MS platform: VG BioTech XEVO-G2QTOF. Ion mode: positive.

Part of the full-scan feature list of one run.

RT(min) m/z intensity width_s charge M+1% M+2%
11.67 115.086 3.8e2 1 - - -
11.67 229.140 3.5e2 2 - - -
11.67 187.123 3.0e2 1 - - -
11.67 273.171 6.5e2 1 - - -
11.67 215.129 4.3e2 2 - - -
11.67 271.976 2.9e2 1 - - -
11.67 415.275 2.9e2 1 - - -
11.68 139.914 4.0e2 3 - - -
11.68 415.283 3.9e2 1 - - -
11.69 234.023 4.9e2 1 - - -
11.69 354.284 3.7e2 0 - - -
11.69 393.289 4.9e2 1 - - -
11.69 215.125 4.9e2 2 - - -
11.69 432.247 4.6e2 2 - - -
11.69 249.209 3.8e2 1 - - -
11.69 803.541 6.8e2 2 - - -
11.69 820.524 6.2e2 2 - - -
11.69 150.026 3.3e2 1 - - -
11.70 231.095 3.8e2 1 - - -
11.70 171.147 3.0e2 1 - - -
11.70 158.095 2.8e2 1 - - -
11.70 261.150 2.9e2 1 - - -
11.70 635.408 3.3e2 1 - - -
11.70 234.023 5.1e2 1 - - -
11.71 591.385 3.0e2 1 - - -
11.71 273.173 5.3e2 0 - - -
11.71 170.096 4.2e2 1 - - -
11.71 231.100 4.1e2 1 - - -
11.71 217.099 2.8e2 0 - - -
11.72 167.037 5.8e2 1 - - -
11.72 271.190 5.4e2 1 - - -
11.72 130.158 3.9e2 2 - - -
11.72 112.088 3.9e2 1 - - -
11.72 359.241 3.5e2 1 - - -
11.72 182.189 4.4e2 1 - - -
11.72 249.206 3.7e2 2 - - -
11.73 234.019 6.2e2 1 - - -
11.73 231.096 2.9e2 3 - - -
11.73 607.295 3.2e2 1 - - -
11.73 411.272 6.0e2 2 1 25 -
11.73 375.224 3.1e2 1 - - -
11.73 414.273 4.6e2 1 - - -
11.74 249.210 3.7e2 1 - - -
11.74 187.125 3.1e2 3 - - -
11.74 402.361 4.6e2 1 - - -
11.74 233.081 5.1e2 2 - - -
11.74 289.140 5.3e2 2 - - -
11.74 271.975 4.4e2 2 - - -
11.74 196.066 3.3e2 1 - - -
11.74 279.158 2.8e2 0 - - -
11.74 231.100 2.8e2 1 - - -
11.74 607.285 2.7e2 2 - - -
11.75 158.093 3.4e2 1 - - -
11.75 102.091 3.1e2 1 - - -
11.75 158.096 2.9e2 1 - - -
11.75 129.057 2.9e2 1 - - -
11.76 170.096 4.7e2 4 - - -
11.76 289.146 4.0e2 1 - - -
11.76 231.100 5.3e2 0 - - -
11.76 249.207 6.4e2 1 - - -
11.76 338.342 3.6e2 2 - - -
11.77 104.107 3.6e2 5 - - -
11.77 234.021 6.4e2 1 - - -
11.77 217.103 3.3e2 1 - - -
11.77 375.221 6.2e2 1 - - -
11.77 415.280 2.8e2 2 - - -
11.78 146.979 3.3e2 1 - - -
11.78 139.914 2.8e2 2 - - -
11.78 765.532 3.0e2 1 - - -
11.78 557.089 3.0e2 1 - - -
11.78 368.296 3.6e2 1 - - -
11.78 196.064 4.8e2 2 - - -
11.79 233.081 6.0e2 3 - - -
11.79 139.918 3.6e2 2 - - -
11.79 158.098 4.8e2 1 - - -
11.79 217.106 4.4e2 4 - - -
11.80 723.456 2.8e2 1 - - -
11.80 391.286 6.0e2 2 1 39 -
11.80 187.127 3.0e2 1 - - -
11.80 171.151 4.8e2 1 - - -
11.80 102.127 3.0e2 1 - - -
11.80 139.913 3.2e2 1 - - -
11.81 289.150 3.6e2 1 - - -
11.81 207.159 2.9e2 2 - - -
11.81 249.209 3.7e2 0 - - -
11.82 231.097 3.3e2 1 - - -
11.82 430.247 3.0e2 1 - - -
11.82 149.024 4.3e2 3 - - -
11.82 233.079 5.8e2 6 - - -
11.82 368.301 4.6e2 3 - - -
11.82 171.147 4.0e2 1 - - -
11.83 199.182 2.7e2 1 - - -
11.83 215.127 6.3e2 6 - - -
11.83 175.132 2.9e2 1 - - -
11.84 171.150 5.5e2 3 - - -
11.84 231.101 4.2e2 1 - - -
11.84 409.269 4.6e2 0 - - -
11.84 170.100 4.3e2 1 - - -
11.84 271.979 3.5e2 2 - - -
11.85 196.066 5.5e2 2 - - -
